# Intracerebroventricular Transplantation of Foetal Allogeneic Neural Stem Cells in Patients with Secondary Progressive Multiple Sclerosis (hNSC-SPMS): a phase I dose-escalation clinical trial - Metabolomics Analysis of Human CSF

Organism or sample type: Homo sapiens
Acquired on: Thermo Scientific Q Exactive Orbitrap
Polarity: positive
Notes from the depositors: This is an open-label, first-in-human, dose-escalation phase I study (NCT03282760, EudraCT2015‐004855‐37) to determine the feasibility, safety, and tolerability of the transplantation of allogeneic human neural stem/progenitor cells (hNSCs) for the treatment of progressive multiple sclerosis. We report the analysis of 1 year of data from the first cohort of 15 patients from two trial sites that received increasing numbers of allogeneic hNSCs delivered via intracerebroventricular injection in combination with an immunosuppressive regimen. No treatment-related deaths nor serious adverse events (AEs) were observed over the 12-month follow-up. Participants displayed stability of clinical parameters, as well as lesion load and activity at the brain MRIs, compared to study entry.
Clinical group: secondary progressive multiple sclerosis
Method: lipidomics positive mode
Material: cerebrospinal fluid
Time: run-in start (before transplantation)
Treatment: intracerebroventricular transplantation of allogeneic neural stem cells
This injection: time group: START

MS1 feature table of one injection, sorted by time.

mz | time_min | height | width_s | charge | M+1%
657.0180 | 0.53 | 1.9e5 | 19 | 1 | 35
217.1044 | 0.53 | 1.4e5 | 70 | - | -
412.0115 | 0.53 | 1.3e5 | 27 | - | -
672.9951 | 0.53 | 9.3e4 | 17 | - | -
289.9803 | 0.53 | 3.2e4 | 33 | - | -
353.0694 | 0.55 | 1.4e5 | 8 | - | -
754.9978 | 0.55 | 6.2e4 | 14 | - | -
261.1305 | 0.55 | 3.8e4 | 40 | - | -
156.1019 | 0.55 | 2.8e4 | 40 | - | -
154.1199 | 0.55 | 2.5e4 | 12 | - | -
575.0153 | 0.57 | 2.9e5 | 20 | - | -
590.9925 | 0.57 | 1.3e5 | 20 | - | -
617.0042 | 0.57 | 4.6e4 | 14 | - | -
173.0783 | 0.57 | 3.2e4 | 39 | - | -
471.2138 | 0.57 | 2.6e4 | 10 | - | -
426.9868 | 0.59 | 2.2e5 | 29 | - | -
535.0015 | 0.59 | 5.6e4 | 18 | - | -
457.1981 | 0.59 | 5.0e4 | 18 | - | -
168.1018 | 0.59 | 3.4e4 | 5 | - | -
225.0715 | 0.59 | 2.6e4 | 10 | - | -
275.0242 | 0.59 | 2.5e4 | 10 | - | -
355.0277 | 0.61 | 1.5e5 | 8 | - | -
288.9918 | 0.61 | 1.4e5 | 37 | - | -
206.0273 | 0.61 | 1.4e5 | 46 | - | -
361.0356 | 0.61 | 8.7e4 | 8 | - | -
183.0114 | 0.61 | 6.3e4 | 41 | - | -
198.9889 | 0.61 | 5.3e4 | 40 | - | -
370.9950 | 0.61 | 5.3e4 | 28 | - | -
281.9516 | 0.61 | 5.2e4 | 44 | - | -
509.9930 | 0.61 | 3.7e4 | 14 | - | -
299.1570 | 0.61 | 2.5e4 | 10 | - | -
540.1468 | 0.61 | 2.4e4 | 5 | - | -
452.9979 | 0.64 | 9.4e4 | 23 | - | -
415.1511 | 0.64 | 6.2e4 | 13 | - | -
505.1981 | 0.64 | 5.1e4 | 19 | - | -
435.0548 | 0.64 | 3.7e4 | 5 | - | -
614.9533 | 0.64 | 3.1e4 | 18 | - | -
368.9992 | 0.64 | 2.9e4 | 8 | - | -
345.0464 | 0.66 | 1.5e5 | 8 | - | -
286.0367 | 0.66 | 7.1e4 | 6 | - | -
407.1011 | 0.66 | 6.5e4 | 6 | - | -
367.0410 | 0.66 | 6.3e4 | 8 | - | -
301.0116 | 0.66 | 5.9e4 | 6 | - | -
287.0344 | 0.66 | 5.8e4 | 8 | - | -
391.0908 | 0.66 | 4.1e4 | 8 | - | -
449.0314 | 0.66 | 3.6e4 | 5 | - | -
369.2614 | 0.66 | 3.5e4 | 6 | - | -
309.2057 | 0.68 | 1.9e5 | 5 | - | -
279.0298 | 0.68 | 1.2e5 | 8 | - | -
339.0423 | 0.68 | 8.8e4 | 6 | - | -
345.0588 | 0.68 | 6.3e4 | 6 | - | -
367.0283 | 0.68 | 6.1e4 | 5 | - | -
326.0642 | 0.68 | 6.0e4 | 8 | - | -
331.1877 | 0.68 | 5.8e4 | 6 | - | -
385.1190 | 0.68 | 4.3e4 | 6 | - | -
361.0238 | 0.68 | 3.9e4 | 8 | - | -
553.0207 | 0.68 | 3.8e4 | 36 | - | -
347.0439 | 0.68 | 3.3e4 | 8 | - | -
222.0049 | 0.70 | 8.7e4 | 49 | - | -
360.9580 | 0.70 | 6.0e4 | 39 | - | -
371.3153 | 0.72 | 2.8e4 | 33 | - | -
185.1283 | 0.72 | 2.4e4 | 36 | - | -
286.0992 | 0.74 | 1.4e5 | 9 | - | -
166.0514 | 0.74 | 1.3e5 | 71 | - | -
419.0775 | 0.74 | 8.3e4 | 5 | - | -
441.0597 | 0.74 | 8.1e4 | 5 | - | -
180.9782 | 0.74 | 7.2e4 | 57 | - | -
222.0550 | 0.74 | 6.4e4 | 61 | - | -
441.0468 | 0.74 | 5.6e4 | 5 | - | -
191.0003 | 0.74 | 5.4e4 | 6 | - | -
595.0095 | 0.74 | 3.6e4 | 21 | - | -
188.1756 | 0.74 | 3.2e4 | 36 | - | -
230.1748 | 0.74 | 2.4e4 | 27 | - | -
169.1334 | 0.74 | 2.2e4 | 27 | - | -
282.0500 | 0.76 | 2.8e5 | 8 | - | -
285.1172 | 0.76 | 2.6e5 | 9 | - | -
266.0690 | 0.76 | 2.6e5 | 8 | - | -
284.1207 | 0.76 | 2.6e5 | 9 | 1 | 14
271.0479 | 0.76 | 2.6e5 | 8 | - | -
329.1261 | 0.76 | 2.4e5 | 9 | - | -
338.1081 | 0.76 | 2.3e5 | 8 | - | -
228.0209 | 0.76 | 2.2e5 | 8 | - | -
334.1156 | 0.76 | 2.1e5 | 6 | - | -
331.1053 | 0.76 | 2.0e5 | 9 | - | -
397.0829 | 0.76 | 2.0e5 | 6 | 1 | 38
265.0891 | 0.76 | 1.6e5 | 6 | - | -
229.0188 | 0.76 | 1.6e5 | 8 | - | -
137.7195 | 0.76 | 1.6e5 | 6 | - | -
249.0574 | 0.76 | 1.4e5 | 8 | - | -
266.0866 | 0.76 | 1.4e5 | 8 | - | -
251.0367 | 0.76 | 1.4e5 | 8 | - | -
359.1185 | 0.76 | 1.3e5 | 6 | - | -
375.0299 | 0.76 | 1.2e5 | 6 | - | -
230.0003 | 0.76 | 1.2e5 | 8 | - | -
252.0347 | 0.76 | 1.2e5 | 8 | - | -
209.0112 | 0.76 | 1.1e5 | 9 | - | -
302.0569 | 0.76 | 1.1e5 | 6 | - | -
287.0965 | 0.76 | 9.7e4 | 8 | - | -
230.9805 | 0.76 | 8.5e4 | 9 | - | -
230.9980 | 0.76 | 7.9e4 | 8 | - | -
210.9904 | 0.76 | 7.5e4 | 6 | - | -
270.0676 | 0.76 | 7.4e4 | 9 | - | -
419.0648 | 0.76 | 7.3e4 | 6 | - | -
253.0158 | 0.76 | 6.6e4 | 8 | - | -
208.0313 | 0.76 | 6.5e4 | 6 | - | -
288.0781 | 0.76 | 6.4e4 | 10 | - | -
192.9798 | 0.76 | 6.3e4 | 5 | - | -
268.0886 | 0.76 | 5.9e4 | 6 | - | -
289.0757 | 0.76 | 5.7e4 | 8 | - | -
253.9964 | 0.76 | 5.5e4 | 6 | - | -
271.0650 | 0.76 | 5.1e4 | 6 | - | -
254.0138 | 0.76 | 4.9e4 | 6 | - | -
209.0285 | 0.76 | 4.2e4 | 6 | - | -
142.0712 | 0.76 | 2.7e4 | 26 | - | -
397.2006 | 0.79 | 1.6e5 | 8 | - | -
295.1173 | 0.79 | 1.2e5 | 6 | - | -
846.4407 | 0.79 | 9.5e4 | 5 | - | -
529.2905 | 0.79 | 7.8e4 | 9 | - | -
471.0181 | 0.79 | 5.6e4 | 37 | - | -
504.2955 | 0.79 | 5.4e4 | 6 | - | -
166.0543 | 0.79 | 5.2e4 | 62 | - | -
362.9566 | 0.79 | 4.7e4 | 40 | - | -
191.0915 | 0.79 | 2.4e4 | 13 | - | -
446.2529 | 0.81 | 1.5e5 | 8 | - | -
183.0614 | 0.81 | 1.3e5 | 64 | - | -
519.1963 | 0.81 | 1.2e5 | 6 | 1 | 31
206.0773 | 0.81 | 9.6e4 | 55 | - | -
135.0803 | 0.81 | 9.5e4 | 6 | - | -
488.2998 | 0.81 | 7.3e4 | 10 | - | -
455.2530 | 0.81 | 6.4e4 | 5 | - | -
490.2796 | 0.81 | 6.2e4 | 6 | - | -
199.0388 | 0.83 | 4.4e4 | 59 | - | -
568.9983 | 0.83 | 3.9e4 | 23 | - | -
153.1021 | 0.83 | 2.9e4 | 37 | - | -
569.1917 | 0.83 | 2.5e4 | 31 | - | -
483.1538 | 0.83 | 2.5e4 | 36 | - | -
435.2136 | 0.85 | 4.7e4 | 8 | - | -
562.1283 | 0.85 | 2.5e4 | 9 | - | -
368.9992 | 0.85 | 1.9e4 | 6 | - | -
155.1177 | 0.87 | 2.4e4 | 30 | - | -
218.1750 | 0.87 | 2.1e4 | 21 | - | -
368.9452 | 0.87 | 2.0e4 | 9 | - | -
154.1199 | 0.87 | 2.0e4 | 12 | - | -
160.0818 | 0.87 | 1.9e4 | 14 | - | -
404.9927 | 0.89 | 6.9e4 | 51 | - | -
431.0036 | 0.89 | 6.0e4 | 35 | - | -
486.9952 | 0.89 | 5.1e4 | 35 | - | -
154.0836 | 0.89 | 1.9e4 | 13 | - | -
346.9782 | 0.89 | 1.9e4 | 7 | - | -
167.0484 | 0.91 | 1.4e5 | 61 | - | -
353.0693 | 0.91 | 6.6e4 | 12 | - | -
183.0978 | 0.91 | 4.0e4 | 40 | - | -
597.1999 | 0.91 | 4.0e4 | 39 | - | -
350.0015 | 0.91 | 3.0e4 | 30 | - | -
182.0316 | 0.91 | 3.0e4 | 35 | - | -
241.0492 | 0.91 | 2.5e4 | 28 | - | -
384.9766 | 0.91 | 2.4e4 | 9 | - | -
473.0163 | 0.91 | 1.8e4 | 12 | - | -
335.1251 | 0.94 | 5.1e4 | 44 | - | -
202.0559 | 0.94 | 4.7e4 | 39 | - | -
513.0064 | 0.94 | 4.0e4 | 34 | - | -
199.0752 | 0.94 | 3.2e4 | 30 | - | -
225.0716 | 0.94 | 2.9e4 | 19 | - | -
280.9540 | 0.94 | 2.8e4 | 32 | - | -
521.1832 | 0.94 | 2.5e4 | 18 | - | -
540.1469 | 0.94 | 2.3e4 | 18 | - | -
593.1570 | 0.94 | 2.0e4 | 16 | - | -
505.1980 | 0.96 | 5.1e4 | 18 | - | -
381.1666 | 0.96 | 3.0e4 | 18 | - | -
486.0944 | 0.98 | 6.5e4 | 7 | - | -
415.1501 | 0.98 | 5.0e4 | 13 | - | -
228.2685 | 0.98 | 4.0e4 | 7 | - | -
427.0884 | 0.98 | 3.6e4 | 10 | - | -
148.1331 | 0.98 | 2.4e4 | 19 | - | -
420.9697 | 0.98 | 2.3e4 | 16 | - | -
220.9709 | 0.98 | 2.1e4 | 21 | - | -
158.0124 | 1.00 | 1.0e5 | 61 | - | -
301.1405 | 1.00 | 5.0e4 | 41 | - | -
277.1757 | 1.00 | 2.7e4 | 39 | - | -
582.2065 | 1.00 | 2.2e4 | 18 | - | -
242.0890 | 1.00 | 2.1e4 | 19 | - | -
204.1594 | 1.00 | 1.6e4 | 9 | - | -
142.0348 | 1.02 | 1.8e5 | 65 | 1 | 15
244.1029 | 1.02 | 1.1e5 | 79 | - | -
227.1057 | 1.02 | 1.1e5 | 67 | - | -
349.0003 | 1.02 | 7.2e4 | 30 | - | -
202.1286 | 1.02 | 5.6e4 | 61 | - | -
160.0454 | 1.02 | 4.2e4 | 36 | - | -
457.1983 | 1.02 | 3.9e4 | 24 | - | -
439.1872 | 1.02 | 3.1e4 | 14 | - | -
611.1657 | 1.02 | 2.5e4 | 16 | - | -
300.0236 | 1.02 | 2.2e4 | 21 | - | -
204.1165 | 1.02 | 2.2e4 | 16 | - | -
185.0590 | 1.02 | 1.9e4 | 13 | - | -
429.0467 | 1.04 | 1.2e5 | 12 | 1 | 31
262.1494 | 1.04 | 3.3e4 | 21 | - | -
437.2722 | 1.04 | 2.9e4 | 17 | - | -
442.2277 | 1.04 | 2.5e4 | 18 | - | -
368.0712 | 1.04 | 2.2e4 | 22 | - | -
186.1123 | 1.04 | 1.8e4 | 14 | - | -
241.0357 | 1.07 | 7.5e4 | 65 | - | -
433.2522 | 1.07 | 4.0e4 | 6 | - | -
361.1017 | 1.07 | 3.2e4 | 23 | - | -
346.1257 | 1.07 | 2.9e4 | 19 | - | -
489.1456 | 1.07 | 2.7e4 | 6 | - | -
487.1875 | 1.07 | 2.5e4 | 14 | - | -
201.0970 | 1.07 | 2.5e4 | 22 | - | -
271.2263 | 1.07 | 2.3e4 | 19 | - | -
301.0441 | 1.07 | 2.2e4 | 12 | - | -
338.3411 | 1.07 | 2.1e4 | 16 | - | -
139.0178 | 1.07 | 2.0e4 | 16 | - | -
297.2422 | 1.07 | 1.9e4 | 19 | - | -
487.0915 | 1.09 | 1.8e5 | 9 | 1 | 43
503.0653 | 1.09 | 1.2e5 | 6 | 1 | 40
297.2033 | 1.09 | 8.9e4 | 5 | - | -
385.1192 | 1.09 | 7.1e4 | 8 | - | -
407.1009 | 1.09 | 5.5e4 | 6 | - | -
465.1095 | 1.09 | 4.6e4 | 6 | - | -
448.0994 | 1.09 | 4.1e4 | 8 | - | -
471.2136 | 1.09 | 2.8e4 | 16 | - | -
286.0782 | 1.09 | 2.7e4 | 16 | - | -
139.1229 | 1.09 | 2.0e4 | 19 | - | -
424.2171 | 1.09 | 1.9e4 | 13 | - | -
226.1799 | 1.09 | 1.7e4 | 10 | - | -
309.2056 | 1.11 | 2.4e5 | 8 | 1 | 20
389.0151 | 1.11 | 9.9e4 | 55 | 1 | 35
342.0710 | 1.11 | 5.7e4 | 48 | - | -
179.0762 | 1.11 | 4.8e4 | 25 | - | -
331.1879 | 1.11 | 3.7e4 | 6 | - | -
348.0387 | 1.11 | 3.4e4 | 21 | - | -
260.0802 | 1.11 | 3.1e4 | 33 | - | -
269.2471 | 1.11 | 2.7e4 | 37 | - | -
160.1331 | 1.11 | 2.2e4 | 18 | - | -
451.0573 | 1.11 | 1.8e4 | 6 | - | -
177.0797 | 1.11 | 1.6e4 | 10 | - | -
367.2451 | 1.13 | 3.9e4 | 16 | - | -
218.1065 | 1.13 | 3.1e4 | 30 | - | -
242.1234 | 1.13 | 2.5e4 | 16 | - | -
461.2890 | 1.13 | 2.2e4 | 13 | - | -
210.1200 | 1.13 | 2.1e4 | 13 | - | -
334.1156 | 1.17 | 2.7e5 | 7 | - | -
185.0820 | 1.17 | 2.1e5 | 98 | - | -
359.0560 | 1.17 | 1.8e5 | 15 | - | -
419.0645 | 1.17 | 1.4e5 | 5 | - | -
137.7192 | 1.17 | 9.2e4 | 9 | - | -
168.1020 | 1.17 | 6.4e4 | 67 | - | -
144.0324 | 1.17 | 3.3e4 | 54 | - | -
267.0341 | 1.19 | 2.9e5 | 6 | - | -
208.0309 | 1.19 | 2.9e5 | 6 | - | -
284.0288 | 1.19 | 2.7e5 | 6 | - | -
288.0781 | 1.19 | 2.5e5 | 6 | - | -
230.9980 | 1.19 | 2.4e5 | 6 | - | -
303.0547 | 1.19 | 2.2e5 | 6 | - | -
270.0676 | 1.19 | 2.1e5 | 6 | - | -
193.0500 | 1.19 | 2.0e5 | 5 | - | -
289.0756 | 1.19 | 2.0e5 | 6 | - | -
254.0138 | 1.19 | 2.0e5 | 6 | - | -
253.0158 | 1.19 | 1.9e5 | 6 | - | -
251.0029 | 1.19 | 1.8e5 | 6 | - | -
268.0889 | 1.19 | 1.8e5 | 6 | - | -
308.0251 | 1.19 | 1.7e5 | 6 | - | -
253.9963 | 1.19 | 1.4e5 | 6 | - | -
208.0397 | 1.19 | 1.3e5 | 6 | - | -
291.0555 | 1.19 | 1.3e5 | 5 | - | -
271.0652 | 1.19 | 1.1e5 | 7 | - | -
290.0578 | 1.19 | 1.0e5 | 7 | - | -
308.1160 | 1.19 | 9.8e4 | 11 | - | -
438.6155 | 1.19 | 9.3e4 | 6 | - | -
327.2524 | 1.19 | 8.9e4 | 18 | - | -
515.0658 | 1.19 | 8.5e4 | 7 | - | -
176.9847 | 1.19 | 7.4e4 | 7 | - | -
234.0066 | 1.19 | 7.1e4 | 6 | - | -
273.0447 | 1.19 | 5.6e4 | 6 | - | -
243.1188 | 1.19 | 4.1e4 | 55 | - | -
328.0903 | 1.19 | 4.1e4 | 40 | - | -
152.0235 | 1.21 | 2.9e5 | 5 | - | -
194.0298 | 1.21 | 2.7e5 | 5 | - | -
266.9982 | 1.21 | 2.7e5 | 6 | - | -
343.0889 | 1.21 | 2.6e5 | 7 | - | -
192.0910 | 1.21 | 2.6e5 | 5 | - | -
287.0965 | 1.21 | 2.5e5 | 7 | - | -
472.1024 | 1.21 | 2.5e5 | 5 | - | -
153.0031 | 1.21 | 2.2e5 | 5 | - | -
140.0017 | 1.21 | 2.1e5 | 87 | - | -
192.9794 | 1.21 | 1.9e5 | 7 | - | -
161.0657 | 1.21 | 1.8e5 | 95 | - | -
417.1236 | 1.21 | 1.8e5 | 6 | - | -
170.0340 | 1.21 | 1.8e5 | 5 | - | -
153.0207 | 1.21 | 1.7e5 | 5 | - | -
177.1259 | 1.21 | 1.6e5 | 7 | - | -
473.0997 | 1.21 | 1.4e5 | 5 | - | -
449.0494 | 1.21 | 1.3e5 | 5 | - | -
194.0472 | 1.21 | 1.3e5 | 5 | - | -
171.0313 | 1.21 | 1.3e5 | 5 | - | -
487.0783 | 1.21 | 1.2e5 | 5 | - | -
433.0622 | 1.21 | 1.2e5 | 6 | - | -
253.1455 | 1.21 | 9.9e4 | 9 | - | -
134.6398 | 1.21 | 9.8e4 | 6 | - | -
143.0550 | 1.21 | 9.5e4 | 91 | - | -
345.0669 | 1.21 | 8.4e4 | 9 | - | -
396.0693 | 1.21 | 8.4e4 | 7 | - | -
291.0378 | 1.21 | 7.9e4 | 7 | - | -
272.0477 | 1.21 | 7.3e4 | 10 | - | -
247.0117 | 1.21 | 7.3e4 | 9 | - | -
286.0089 | 1.21 | 7.3e4 | 6 | - | -
178.4758 | 1.21 | 7.1e4 | 5 | - | -
333.0846 | 1.21 | 6.2e4 | 5 | - | -
375.0766 | 1.21 | 5.5e4 | 11 | - | -
455.2529 | 1.21 | 5.3e4 | 6 | - | -
670.2178 | 1.21 | 4.8e4 | 57 | - | -
421.0630 | 1.21 | 4.6e4 | 6 | - | -
140.9856 | 1.21 | 4.3e4 | 57 | - | -
187.1439 | 1.21 | 3.8e4 | 59 | - | -
139.9878 | 1.21 | 3.7e4 | 50 | - | -
410.1134 | 1.23 | 1.8e5 | 5 | - | -
473.0809 | 1.23 | 1.7e5 | 4 | - | -
382.0439 | 1.23 | 8.8e4 | 5 | - | -
435.1344 | 1.23 | 7.6e4 | 4 | - | -
351.0903 | 1.23 | 7.6e4 | 6 | - | -
374.0797 | 1.23 | 6.4e4 | 12 | - | -
447.1643 | 1.23 | 6.3e4 | 10 | - | -
237.0790 | 1.23 | 5.9e4 | 10 | - | -
269.2109 | 1.23 | 5.2e4 | 66 | - | -
521.1360 | 1.23 | 4.6e4 | 62 | - | -
197.1283 | 1.23 | 3.9e4 | 40 | - | -
467.2616 | 1.23 | 3.9e4 | 27 | - | -
158.1174 | 1.23 | 3.9e4 | 62 | - | -
596.2230 | 1.23 | 3.5e4 | 31 | - | -
206.1749 | 1.23 | 3.2e4 | 54 | - | -
184.0566 | 1.23 | 3.2e4 | 46 | - | -
397.2922 | 1.25 | 1.4e5 | 13 | - | -
390.3207 | 1.25 | 1.4e5 | 9 | - | -
431.3473 | 1.25 | 1.2e5 | 9 | - | -
173.1283 | 1.25 | 5.4e4 | 67 | - | -
486.9951 | 1.25 | 3.4e4 | 13 | - | -
531.2711 | 1.25 | 3.2e4 | 12 | - | -
335.1249 | 1.28 | 5.6e4 | 15 | - | -
248.0045 | 1.28 | 5.0e4 | 15 | - | -
331.0038 | 1.28 | 4.7e4 | 14 | - | -
218.1064 | 1.28 | 3.6e4 | 16 | - | -
251.1636 | 1.30 | 6.7e4 | 38 | - | -
596.2019 | 1.30 | 6.0e4 | 57 | - | -
322.9894 | 1.30 | 5.4e4 | 50 | - | -
264.1717 | 1.30 | 4.9e4 | 50 | - | -
274.2737 | 1.30 | 4.6e4 | 15 | - | -
146.1174 | 1.30 | 4.0e4 | 83 | - | -
241.2159 | 1.30 | 3.9e4 | 14 | - | -
230.2475 | 1.30 | 3.8e4 | 13 | - | -
390.0164 | 1.30 | 3.2e4 | 13 | - | -
561.1288 | 1.30 | 3.2e4 | 14 | - | -
241.0857 | 1.32 | 2.0e5 | 65 | - | -
326.0931 | 1.32 | 1.3e5 | 51 | - | -
349.0002 | 1.32 | 7.2e4 | 15 | - | -
313.1432 | 1.32 | 4.7e4 | 32 | - | -
249.1845 | 1.32 | 3.8e4 | 5 | - | -
431.0032 | 1.32 | 3.6e4 | 11 | - | -
290.2685 | 1.32 | 3.4e4 | 14 | - | -
260.0801 | 1.32 | 3.4e4 | 13 | - | -
471.0182 | 1.32 | 3.4e4 | 9 | - | -
202.0558 | 1.32 | 3.2e4 | 13 | - | -
198.9888 | 1.32 | 3.2e4 | 13 | - | -
307.0121 | 1.32 | 2.9e4 | 8 | - | -
307.0622 | 1.32 | 2.6e4 | 8 | - | -
288.9918 | 1.34 | 4.3e4 | 13 | - | -
347.1211 | 1.34 | 4.0e4 | 13 | - | -
205.0857 | 1.34 | 3.7e4 | 16 | - | -
283.2625 | 1.34 | 2.9e4 | 10 | - | -
368.0713 | 1.34 | 2.6e4 | 9 | - | -
486.0943 | 1.36 | 8.7e4 | 8 | - | -
279.1589 | 1.36 | 7.2e4 | 39 | - | -
540.1467 | 1.36 | 3.0e4 | 10 | - | -
496.3392 | 1.38 | 1.1e5 | 8 | - | -
301.1403 | 1.38 | 5.4e4 | 16 | - | -
221.0869 | 1.38 | 4.9e4 | 59 | - | -
179.0762 | 1.38 | 4.4e4 | 14 | - | -
199.0752 | 1.38 | 3.8e4 | 15 | - | -
218.0698 | 1.40 | 5.6e4 | 64 | - | -
209.0807 | 1.40 | 3.5e4 | 10 | - | -
539.1284 | 1.42 | 9.8e4 | 5 | - | -
367.0699 | 1.42 | 7.2e4 | 50 | - | -
561.1097 | 1.44 | 2.1e5 | 6 | 1 | 44
487.0923 | 1.44 | 1.5e5 | 10 | 1 | 40
155.1541 | 1.44 | 5.1e4 | 38 | - | -
286.0782 | 1.44 | 3.2e4 | 13 | - | -
186.0792 | 1.47 | 2.7e5 | 105 | - | -
521.1176 | 1.47 | 2.1e5 | 5 | 1 | 40
447.0987 | 1.47 | 1.8e5 | 10 | - | -
597.1801 | 1.47 | 1.3e5 | 6 | 1 | 51
669.2202 | 1.47 | 1.2e5 | 76 | - | -
577.0836 | 1.47 | 1.2e5 | 6 | - | -
522.3545 | 1.47 | 1.1e5 | 5 | - | -
465.1093 | 1.47 | 8.4e4 | 6 | - | -
503.0653 | 1.47 | 6.7e4 | 6 | - | -
482.1356 | 1.47 | 5.9e4 | 5 | - | -
568.1909 | 1.47 | 5.5e4 | 64 | - | -
265.1679 | 1.47 | 4.7e4 | 30 | - | -
225.1595 | 1.47 | 4.1e4 | 16 | - | -
171.1126 | 1.47 | 3.1e4 | 15 | - | -
611.1666 | 1.47 | 2.9e4 | 9 | - | -
285.2420 | 1.49 | 2.4e5 | 5 | - | -
